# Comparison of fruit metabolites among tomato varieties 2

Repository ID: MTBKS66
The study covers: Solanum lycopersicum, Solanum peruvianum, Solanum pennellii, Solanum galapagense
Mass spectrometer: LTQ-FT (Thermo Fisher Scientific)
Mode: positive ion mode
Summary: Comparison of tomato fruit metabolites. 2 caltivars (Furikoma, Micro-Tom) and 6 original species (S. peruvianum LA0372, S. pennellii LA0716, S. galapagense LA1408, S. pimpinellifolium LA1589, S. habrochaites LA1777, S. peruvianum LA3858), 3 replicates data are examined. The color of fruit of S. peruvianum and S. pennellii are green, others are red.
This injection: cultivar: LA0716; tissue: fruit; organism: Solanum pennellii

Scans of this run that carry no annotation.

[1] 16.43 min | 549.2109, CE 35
masses = [188.124, 205.212];
heights = [47.6, 100.0];

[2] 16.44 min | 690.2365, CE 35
masses = [353.268, 445.491, 451.494, 468.944, 506.561, 519.403, 561.196, 562.123, 579.281, 601.408, 618.139, 619.313, 620.279, 643.118, 654.307, 662.403, 672.296, 673.368];
heights = [14.3, 12.4, 11.6, 11.7, 11.2, 13.1, 12.5, 33.6, 11.7, 13.2, 27.2, 59.3, 34.3, 11.7, 12.0, 16.1, 88.1, 100.0];

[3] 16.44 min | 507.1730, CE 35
masses = [165.159, 222.229, 230.818, 259.201, 331.750, 333.365, 344.778, 360.112, 387.080, 391.320, 414.685, 443.257, 462.766, 484.786, 489.196, 490.261, 492.187, 498.878];
heights = [4.5, 13.5, 3.9, 4.2, 3.0, 100.0, 10.1, 3.5, 11.5, 5.1, 5.8, 7.6, 4.2, 5.2, 10.1, 9.5, 3.1, 3.0];

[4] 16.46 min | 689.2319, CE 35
masses = [380.220, 399.176, 503.449, 525.341, 527.331, 543.414, 544.206, 561.183, 590.382, 600.132, 601.318, 614.266, 615.161, 618.352, 620.336, 661.389, 671.241, 672.335];
heights = [29.2, 6.2, 7.4, 6.9, 11.4, 5.7, 5.3, 39.1, 11.4, 7.9, 10.6, 5.5, 14.1, 51.5, 7.6, 31.6, 68.3, 100.0];

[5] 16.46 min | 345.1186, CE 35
masses = [143.141, 165.169, 166.020, 214.200, 231.186, 241.225, 243.192, 248.991, 264.125, 267.070, 285.182, 298.984, 308.888, 314.151, 317.156, 327.052, 328.290, 336.357];
heights = [13.0, 33.6, 12.4, 12.1, 26.7, 19.8, 14.7, 45.0, 24.0, 12.9, 11.6, 18.1, 17.6, 15.2, 26.4, 100.0, 14.6, 29.1];

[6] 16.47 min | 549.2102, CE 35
masses = [188.106, 205.045];
heights = [44.5, 100.0];

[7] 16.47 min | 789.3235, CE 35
masses = [366.892, 383.217, 405.345, 428.291, 448.283, 479.316, 483.333, 485.902, 615.293, 627.285, 655.084, 688.821, 708.154, 725.377, 749.894, 753.307, 771.434, 776.473];
heights = [72.3, 28.7, 22.1, 36.2, 38.4, 50.5, 20.8, 27.1, 49.0, 31.0, 20.0, 49.2, 49.9, 100.0, 37.7, 28.6, 33.2, 23.4];

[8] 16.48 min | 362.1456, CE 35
masses = [165.058, 180.033, 182.945, 200.081, 207.140, 225.053, 231.107, 249.037, 266.916, 273.100, 291.124, 308.958, 326.943, 344.166, 344.931];
heights = [66.6, 16.6, 100.0, 7.2, 2.4, 4.8, 9.8, 45.7, 2.5, 9.6, 24.9, 28.2, 4.7, 3.5, 17.2];

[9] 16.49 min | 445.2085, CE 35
masses = [152.033, 169.076, 170.123, 219.018, 259.120, 265.056, 289.135, 298.695, 307.142, 311.253, 324.234, 377.954, 393.359, 398.862, 410.271, 427.220, 428.239, 435.947];
heights = [43.7, 79.2, 47.9, 3.9, 3.8, 4.5, 12.1, 4.6, 6.5, 4.8, 4.6, 5.9, 5.8, 6.1, 7.7, 100.0, 41.6, 30.7];

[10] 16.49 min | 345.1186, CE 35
masses = [147.146, 163.027, 165.141, 210.953, 213.097, 249.047, 263.168, 264.025, 273.215, 285.014, 299.250, 309.367, 316.980, 321.715, 324.864, 327.190, 336.117, 336.799];
heights = [10.1, 13.7, 19.8, 13.0, 17.0, 17.9, 14.2, 12.9, 11.3, 18.4, 10.4, 23.6, 11.1, 18.6, 10.9, 100.0, 42.9, 31.7];

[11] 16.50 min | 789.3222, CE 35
masses = [331.325, 348.271, 439.145, 445.195, 463.177, 468.801, 541.747, 568.890, 605.547, 627.298, 652.404, 653.239, 654.375, 663.964, 676.285, 728.455, 744.245, 771.224];
heights = [10.4, 12.1, 40.8, 8.0, 21.9, 40.8, 40.0, 22.1, 9.7, 17.1, 37.5, 18.4, 22.7, 56.0, 27.8, 61.3, 50.7, 100.0];

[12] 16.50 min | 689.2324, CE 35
masses = [380.144, 502.957, 507.288, 519.262, 527.439, 561.172, 572.975, 578.229, 590.379, 600.266, 614.265, 615.248, 618.249, 619.402, 631.984, 661.294, 671.322, 672.344];
heights = [22.3, 5.7, 6.3, 9.9, 12.4, 22.8, 7.2, 8.8, 10.5, 7.3, 6.2, 5.9, 35.9, 5.1, 5.6, 17.1, 59.7, 100.0];

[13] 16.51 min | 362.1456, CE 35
masses = [123.094, 165.092, 180.077, 183.025, 200.135, 207.111, 225.085, 231.083, 249.005, 266.919, 273.265, 291.078, 309.010, 316.221, 327.211, 344.401, 345.091, 353.112];
heights = [28.7, 75.5, 20.1, 100.0, 10.6, 3.0, 6.8, 10.5, 48.4, 2.6, 7.2, 26.7, 28.7, 18.7, 4.8, 15.6, 15.0, 2.6];

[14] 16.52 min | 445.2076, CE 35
masses = [128.039, 144.067, 152.175, 169.065, 170.124, 187.150, 248.169, 288.198, 289.241, 306.237, 307.120, 379.362, 409.416, 410.303, 422.954, 427.238, 428.253, 435.769];
heights = [2.9, 2.9, 46.8, 55.3, 50.0, 4.5, 3.2, 5.3, 4.4, 5.6, 8.3, 12.3, 9.3, 12.3, 5.0, 100.0, 37.9, 18.2];

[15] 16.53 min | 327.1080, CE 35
masses = [129.170, 147.133, 165.196, 215.044, 233.100, 239.060, 239.737, 251.003, 270.180, 283.895, 299.163, 300.111, 301.176, 303.839, 309.211, 310.290, 317.834, 318.787];
heights = [6.4, 17.9, 50.0, 7.5, 9.6, 16.9, 7.8, 27.8, 6.8, 17.2, 9.8, 8.8, 6.2, 7.5, 40.7, 7.8, 100.0, 9.9];

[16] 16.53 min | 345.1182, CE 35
masses = [147.161, 163.102, 165.106, 165.992, 182.228, 214.141, 264.079, 266.890, 272.256, 277.112, 280.923, 284.804, 291.068, 299.170, 304.729, 327.237, 335.876, 336.973];
heights = [12.9, 11.9, 24.5, 12.5, 14.1, 26.2, 30.2, 13.1, 25.2, 13.2, 12.5, 19.8, 13.6, 34.7, 14.4, 100.0, 96.3, 14.2];

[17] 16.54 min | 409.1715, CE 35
masses = [203.009, 247.170, 270.268, 294.703, 307.014, 310.386, 313.745, 318.154, 350.008, 353.987, 383.704, 386.713, 391.147, 392.662, 397.253, 398.010, 399.885, 403.084];
heights = [62.9, 81.3, 45.8, 46.3, 24.3, 23.5, 33.3, 34.9, 84.5, 81.0, 63.3, 22.5, 35.5, 90.4, 30.5, 100.0, 97.9, 26.1];

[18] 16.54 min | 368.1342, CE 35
masses = [186.235, 187.193, 204.205, 223.155, 289.169, 291.349, 293.262, 294.698, 308.120, 311.683, 324.153, 327.272, 328.117, 337.299, 345.170, 350.098, 359.147, 359.818];
heights = [9.3, 15.9, 11.2, 7.9, 6.1, 6.3, 14.3, 11.6, 8.6, 9.4, 98.5, 100.0, 15.9, 8.0, 19.5, 65.1, 22.4, 32.8];

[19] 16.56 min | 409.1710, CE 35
masses = [145.146, 159.074, 222.264, 246.879, 263.193, 271.086, 310.309, 323.831, 326.294, 335.350, 347.424, 348.308, 361.232, 363.193, 391.157, 392.200, 395.379, 400.060];
heights = [23.7, 13.0, 31.9, 36.9, 12.2, 11.1, 15.4, 22.4, 30.5, 21.6, 16.8, 16.7, 15.2, 18.6, 100.0, 24.0, 12.8, 92.6];

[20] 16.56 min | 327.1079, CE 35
masses = [98.932, 147.186, 163.102, 164.125, 165.116, 175.058, 233.086, 251.010, 255.235, 270.306, 283.019, 284.009, 301.185, 309.233, 310.152, 317.853, 319.395, 320.900];
heights = [11.9, 33.2, 14.5, 10.2, 88.3, 39.1, 10.6, 100.0, 9.9, 17.9, 11.4, 18.5, 9.4, 81.5, 9.2, 98.7, 10.5, 9.1];

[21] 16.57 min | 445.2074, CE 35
masses = [152.112, 169.135, 207.242, 248.143, 283.121, 288.034, 289.010, 305.983, 306.974, 316.107, 324.287, 334.814, 339.023, 410.135, 424.072, 427.143, 428.162, 436.015];
heights = [22.9, 50.7, 5.7, 7.0, 10.5, 5.2, 5.6, 6.7, 6.2, 32.2, 5.1, 5.8, 8.7, 7.1, 5.6, 100.0, 31.5, 11.6];

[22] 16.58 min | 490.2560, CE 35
masses = [222.233, 236.193, 238.141, 293.302, 310.291, 472.260, 473.174];
heights = [11.6, 5.3, 13.4, 18.8, 100.0, 48.7, 4.3];

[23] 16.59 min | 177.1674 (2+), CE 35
masses = [151.070, 168.657, 203.259];
heights = [19.6, 100.0, 28.3];

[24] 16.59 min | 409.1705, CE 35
masses = [222.089, 233.150, 234.268, 264.324, 266.209, 293.102, 298.179, 310.186, 326.233, 342.288, 347.291, 363.132, 367.362, 384.409, 388.383, 391.208, 399.986, 405.979];
heights = [50.0, 18.7, 12.5, 29.7, 27.1, 52.9, 18.8, 90.9, 30.2, 34.7, 100.0, 16.2, 21.3, 14.1, 37.6, 63.5, 15.2, 14.3];

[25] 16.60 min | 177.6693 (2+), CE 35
masses = [151.091, 168.744, 203.217, 204.273];
heights = [15.5, 100.0, 27.6, 2.8];

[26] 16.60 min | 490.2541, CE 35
masses = [165.141, 222.233, 234.131, 236.231, 238.116, 239.168, 293.157, 310.264, 472.297, 473.339];
heights = [2.3, 32.5, 2.9, 3.2, 10.8, 6.9, 31.5, 100.0, 45.3, 6.0];

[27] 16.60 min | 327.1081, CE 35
masses = [147.118, 165.155, 174.932, 182.993, 215.010, 233.149, 250.946, 269.120, 270.167, 271.193, 281.184, 283.189, 284.126, 295.086, 309.214, 310.233, 315.088, 317.836];
heights = [23.9, 46.1, 28.6, 7.7, 14.1, 17.2, 100.0, 8.2, 17.5, 7.1, 10.1, 18.9, 15.7, 7.0, 61.7, 11.1, 9.9, 82.2];

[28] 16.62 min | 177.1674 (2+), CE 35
masses = [151.112, 168.679, 203.247];
heights = [18.4, 100.0, 28.6];

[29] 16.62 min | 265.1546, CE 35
masses = [114.146, 152.130, 177.035, 206.212, 247.070, 248.167, 256.100];
heights = [11.3, 7.2, 64.0, 19.7, 2.7, 100.0, 2.4];

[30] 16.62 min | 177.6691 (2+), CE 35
masses = [151.104, 168.777, 203.201, 204.307];
heights = [16.7, 100.0, 26.2, 2.6];

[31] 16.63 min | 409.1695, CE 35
masses = [222.279, 223.275, 247.099, 265.975, 291.212, 310.193, 318.669, 326.353, 346.941, 347.959, 353.852, 367.267, 373.257, 381.264, 382.186, 391.145, 393.845, 399.832];
heights = [29.5, 19.1, 40.8, 15.5, 14.9, 80.7, 16.1, 25.7, 24.3, 36.0, 39.9, 37.3, 30.4, 16.4, 23.9, 100.0, 27.8, 34.5];

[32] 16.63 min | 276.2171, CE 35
masses = [196.274, 240.257, 258.237];
heights = [3.0, 2.1, 100.0];

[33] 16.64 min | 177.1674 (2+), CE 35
masses = [151.071, 168.656, 203.286];
heights = [16.8, 100.0, 28.4];

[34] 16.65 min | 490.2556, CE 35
masses = [165.183, 222.104, 234.200, 238.160, 239.265, 252.223, 293.242, 310.190, 472.231, 473.353];
heights = [7.5, 100.0, 7.0, 2.5, 21.6, 4.2, 72.3, 77.0, 32.3, 11.5];

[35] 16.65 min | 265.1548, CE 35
masses = [114.121, 115.108, 152.129, 177.091, 206.153, 248.134, 256.263];
heights = [11.2, 6.3, 6.7, 62.0, 16.5, 100.0, 4.2];

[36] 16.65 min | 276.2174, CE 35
masses = [196.335, 240.284, 258.223];
heights = [2.9, 2.4, 100.0];

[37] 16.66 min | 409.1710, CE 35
masses = [123.138, 165.187, 247.131, 269.313, 280.086, 288.183, 303.141, 319.125, 335.347, 343.206, 347.260, 353.849, 363.168, 366.104, 372.358, 375.996, 391.180, 400.004];
heights = [13.7, 10.2, 12.3, 10.8, 13.9, 10.5, 8.3, 8.7, 8.6, 21.4, 38.1, 34.0, 36.3, 8.4, 9.3, 12.5, 100.0, 10.4];

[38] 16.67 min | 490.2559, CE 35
masses = [165.146, 222.133, 234.264, 239.174, 252.222, 293.194, 310.209, 472.230, 473.316];
heights = [6.1, 100.0, 6.3, 15.4, 3.5, 68.9, 66.7, 29.3, 11.4];

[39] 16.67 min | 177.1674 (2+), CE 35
masses = [151.138, 168.755, 203.322];
heights = [15.2, 100.0, 23.7];

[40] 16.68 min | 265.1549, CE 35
masses = [114.117, 115.107, 152.152, 177.185, 206.142, 248.131, 256.208];
heights = [11.3, 7.2, 7.6, 59.4, 17.5, 100.0, 4.4];

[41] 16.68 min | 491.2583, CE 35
masses = [165.097, 166.192, 222.140, 223.159, 234.206, 235.214, 239.133, 240.129, 252.169, 253.193, 293.162, 294.207, 310.244, 311.341, 473.200, 474.297];
heights = [7.2, 3.8, 100.0, 88.0, 7.7, 6.8, 17.1, 18.5, 6.1, 5.0, 52.1, 81.9, 53.3, 85.6, 68.5, 21.8];

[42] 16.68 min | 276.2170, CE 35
masses = [196.314, 240.274, 258.237];
heights = [2.5, 3.0, 100.0];

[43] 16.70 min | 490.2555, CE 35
masses = [165.167, 222.119, 234.143, 239.116, 252.202, 293.227, 310.189, 472.270, 473.385];
heights = [6.6, 100.0, 9.3, 17.7, 3.9, 69.1, 70.9, 32.4, 10.1];

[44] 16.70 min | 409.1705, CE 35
masses = [222.163, 244.123, 280.066, 281.083, 310.085, 312.322, 316.264, 326.263, 347.324, 350.219, 353.893, 363.060, 376.931, 391.130, 393.061, 393.687, 400.004, 400.714];
heights = [75.1, 22.4, 85.6, 21.8, 32.4, 28.7, 34.4, 56.3, 60.0, 31.0, 27.1, 19.9, 32.0, 100.0, 16.7, 27.1, 75.4, 20.9];

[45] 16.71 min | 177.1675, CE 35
masses = [151.193, 168.673];
heights = [13.6, 100.0];

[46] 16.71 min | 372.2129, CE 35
masses = [192.215, 210.197];
heights = [3.3, 100.0];

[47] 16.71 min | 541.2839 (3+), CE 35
masses = [491.339, 497.856, 509.744, 525.328, 525.932, 680.147, 736.538, 737.406];
heights = [13.2, 5.1, 7.8, 3.4, 2.7, 4.5, 100.0, 3.7];

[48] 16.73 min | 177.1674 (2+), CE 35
masses = [151.146, 160.302, 168.721, 203.263];
heights = [13.5, 2.5, 100.0, 20.8];

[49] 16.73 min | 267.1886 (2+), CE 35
masses = [149.185, 222.207, 249.734, 258.555, 259.264, 312.268, 367.238];
heights = [4.6, 5.3, 7.7, 100.0, 5.6, 3.2, 14.3];

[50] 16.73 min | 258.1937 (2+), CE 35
masses = [176.099, 240.377, 249.199, 322.242];
heights = [7.4, 9.6, 100.0, 7.9];

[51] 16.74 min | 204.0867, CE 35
masses = [129.185, 158.111, 185.979];
heights = [3.9, 42.1, 100.0];

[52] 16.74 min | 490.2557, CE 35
masses = [165.216, 222.209, 234.199, 238.174, 239.213, 252.223, 293.235, 310.209, 472.290, 473.257];
heights = [5.8, 100.0, 6.7, 2.7, 16.6, 4.4, 68.5, 80.2, 42.4, 12.7];

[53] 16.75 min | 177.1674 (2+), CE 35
masses = [151.055, 168.666, 203.186];
heights = [11.7, 100.0, 18.7];

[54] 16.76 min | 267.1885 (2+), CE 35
masses = [149.174, 222.207, 249.739, 258.551, 259.259, 312.349, 367.305];
heights = [4.9, 4.4, 6.7, 100.0, 7.0, 3.2, 15.3];

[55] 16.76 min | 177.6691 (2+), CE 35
masses = [151.163, 168.787, 203.243, 204.354];
heights = [11.8, 100.0, 17.8, 2.4];

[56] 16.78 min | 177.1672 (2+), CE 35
masses = [151.089, 160.290, 168.651, 203.313];
heights = [13.6, 2.3, 100.0, 20.5];

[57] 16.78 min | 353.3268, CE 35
masses = [207.229, 208.198, 279.346, 335.388, 336.363];
heights = [13.3, 27.2, 100.0, 22.9, 13.2];

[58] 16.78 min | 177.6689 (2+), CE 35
masses = [151.130, 160.356, 168.831, 203.215, 204.234];
heights = [12.2, 2.5, 100.0, 16.1, 2.4];

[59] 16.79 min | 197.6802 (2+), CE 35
masses = [67.201, 69.140, 71.095, 72.166, 81.139, 83.167, 93.209, 95.169, 97.087, 100.161, 107.196, 111.125, 114.102, 121.148, 125.107, 128.159, 135.134, 180.142];
heights = [15.9, 57.1, 17.8, 16.9, 55.4, 77.1, 44.9, 44.6, 100.0, 34.8, 50.8, 38.4, 28.3, 65.6, 17.9, 20.6, 26.2, 21.6];

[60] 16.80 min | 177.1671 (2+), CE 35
masses = [151.132, 168.678, 203.258];
heights = [12.5, 100.0, 19.0];
